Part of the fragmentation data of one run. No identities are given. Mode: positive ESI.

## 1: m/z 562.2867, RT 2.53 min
      m/z    I(rel)
===================
 131.0477         2
 145.1097         1
 149.0609         3
 156.0083         1
 162.0980         2
 172.0750         3
 173.0636         2
 175.0624         7
 176.0675         2
 190.0860        65
 191.0892        11
 192.0968         1
 208.0963         6
 209.1000         1
 234.1211         1
 236.0906        32
 237.0940         4
 280.1209         1
 293.0055         1
 333.0024         1
 360.0348         1
 367.2477         1
 382.1436         1
 417.7341         1
 420.1448         1
 432.1220         1
 486.1860         1
 501.2553         1
 516.1638         1
 516.2792        19
 517.2845         4
 518.2973         2
 518.7367         1
 552.4786         1
 556.3267         1
 562.2863       100

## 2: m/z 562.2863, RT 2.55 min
      m/z    I(rel)
===================
  87.0439         1
  89.0598         1
 131.0505         2
 147.0446         1
 149.0593         3
 156.0105         2
 162.0569         2
 163.0775         1
 172.0747         3
 173.0744         2
 175.0616         5
 176.0726         1
 188.0714         1
 190.0859        60
 191.0882         7
 208.0956         9
 222.0771         2
 236.0910        32
 237.0928         5
 239.0749         1
 293.0122        16
 294.0112         1
 295.0061         2
 345.0047         1
 349.0128         1
 420.1425         2
 432.5187         1
 481.2628         9
 482.2739         2
 483.2761         1
 500.2204         1
 516.2800        20
 517.2836         7
 560.2387         1
 560.2769         2
 562.2848       100

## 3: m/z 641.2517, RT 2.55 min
      m/z    I(rel)
===================
  89.0592        13
  90.0619         1
 133.0846        24
 134.0871         1
 156.0105        10
 157.0157         2
 177.1122         9
 178.1121         2
 195.1209         1
 221.1384         5
 271.0316        11
 272.0331         2
 273.0260         2
 283.1745         1
 327.2007         2
 353.2253         1
 371.2266       100
 372.2332        13
 373.2321         1

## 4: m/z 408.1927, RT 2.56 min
      m/z    I(rel)
===================
 349.1827        51
 350.1890        10
 408.1923       100

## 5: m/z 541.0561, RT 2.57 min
      m/z    I(rel)
===================
 108.0412         2
 116.0301         1
 156.0111        40
 157.0149         3
 158.0089         2
 271.0314       100
 272.0327        12
 273.0300         6
 274.0262         2
 391.3706         1
 459.2756         3
 539.2695         1

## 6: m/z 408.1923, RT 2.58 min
      m/z    I(rel)
===================
 349.1834        57
 350.1849         6
 408.1920       100

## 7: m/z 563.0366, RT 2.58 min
      m/z    I(rel)
===================
 137.0062         4
 159.1225         4
 169.0522         3
 171.0344         4
 180.0979         3
 190.0871        11
 192.0952         5
 218.0727         5
 236.0908        23
 257.0084         4
 265.1351         4
 275.0497         5
 288.0843         3
 293.0136       100
 293.2123         3
 294.0098        10
 295.0046         6
 296.0218         3
 308.9772         3
 311.0229        11
 335.1069         3
 351.1823         3
 362.1936         3
 370.1464         3
 383.0793         3
 402.1083         3
 435.1244         3
 443.1083         4
 481.2616        55
 482.2704         9
 494.1633         3
 516.2735         3
 517.2838         4
 543.1747         3
 560.2257         3
 561.1989         3

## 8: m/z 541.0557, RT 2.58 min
      m/z    I(rel)
===================
  89.0587         3
  92.0468         2
  94.0608         2
 113.0562         2
 133.0913         2
 156.0109        38
 157.0123         4
 177.1082         2
 191.0885         2
 204.0517         2
 205.0696         2
 244.1174         2
 271.0320       100
 272.0342        14
 273.0275         7
 273.0809         4
 314.9889         2
 363.0096         2
 379.2001         2
 394.2147         2
 399.1667         2
 409.0188         2
 415.0950         2
 459.2168         3
 459.2473         4
 459.2806         9
 461.2825         2
 464.9807         2
 478.1575         2
 495.2401         3
 513.1894         3
 516.0446         3
 521.1844         2
 538.2040         3
 539.1769         2
 539.2666         6

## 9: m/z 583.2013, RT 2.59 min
      m/z    I(rel)
===================
  89.0585         5
 133.0874         9
 142.9423         5
 151.1092         4
 159.1180         5
 165.0340         4
 187.0205         5
 209.1055        10
 210.9869         5
 243.0830         4
 248.9838         5
 265.0744         5
 302.8912         8
 303.1427         4
 315.1839         5
 325.0261         6
 366.0299         5
 371.1648         4
 379.1136         5
 381.1090         4
 393.2190         6
 399.0246         5
 411.1057         5
 441.2685         4
 451.9956         4
 459.0775         8
 463.2549        12
 479.2520         5
 481.1334         4
 481.2611        11
 503.1094         4
 511.3389         5
 514.9070         5
 567.2662        11
 581.2413         6
 583.1998       100

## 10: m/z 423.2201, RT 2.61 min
      m/z    I(rel)
===================
  87.0406         5
  99.9889         5
 131.0017        10
 144.0560         4
 149.0549         6
 183.0818         8
 188.1006         6
 190.1254         4
 197.1688         4
 199.1274         5
 205.1953         5
 224.0434         6
 229.9277         5
 244.0315         5
 251.1340         7
 275.8845         7
 277.1055         6
 287.9479         4
 292.0753         4
 305.1666         6
 323.0525         4
 324.7893         5
 327.1350         4
 329.1537         5
 334.9820         4
 335.0137         6
 336.0436         6
 338.0077         4
 355.1238         6
 361.1778         5
 363.1601        21
 393.2355         8
 403.1291         4
 413.9657         4
 421.1674        73
 423.2153       100

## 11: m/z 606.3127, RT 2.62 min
      m/z    I(rel)
===================
  87.0420         1
 117.0693         1
 131.0490         2
 132.0475         1
 133.0818         1
 149.0591         1
 163.0724         2
 172.0742         2
 173.0807         2
 174.1307         1
 175.0675         2
 176.0739         1
 188.0683         1
 190.0865        59
 191.0897         8
 192.0868         1
 208.0965         7
 219.1430         1
 234.1005         1
 236.0906        37
 237.0941         5
 238.0969         1
 252.1301         1
 270.2317         1
 280.1138         1
 291.1144         1
 375.1254         1
 483.9602         1
 525.1093         1
 525.2831         2
 526.2803         1
 551.2469         1
 560.3097        11
 561.3074         4
 583.7761         1
 606.3133       100

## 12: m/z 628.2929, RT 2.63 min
      m/z    I(rel)
===================
 161.1241         2
 170.0907         2
 190.0853         2
 200.0966         2
 208.9918         1
 245.9303         2
 246.9718         2
 329.2025         2
 345.1468         2
 349.1823         3
 362.1090         2
 367.1011         2
 375.0573         2
 375.1947         3
 385.0978         2
 393.2086         5
 449.0728         2
 452.0244         1
 502.0738         2
 513.1104         2
 542.2658         2
 549.2947         2
 565.5156         2
 567.2737         3
 582.2839        10
 583.3026         3
 584.3223         2
 588.0553         2
 609.2950         3
 610.2861         2
 611.2601         2
 625.0309         5
 625.2252         3
 625.2956         1
 626.2786         2
 628.2938       100

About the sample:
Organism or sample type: Homo sapiens
MS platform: maXis
Study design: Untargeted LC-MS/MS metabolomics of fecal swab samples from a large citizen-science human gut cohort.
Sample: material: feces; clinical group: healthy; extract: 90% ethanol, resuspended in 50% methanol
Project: AmericanGut3K dataset
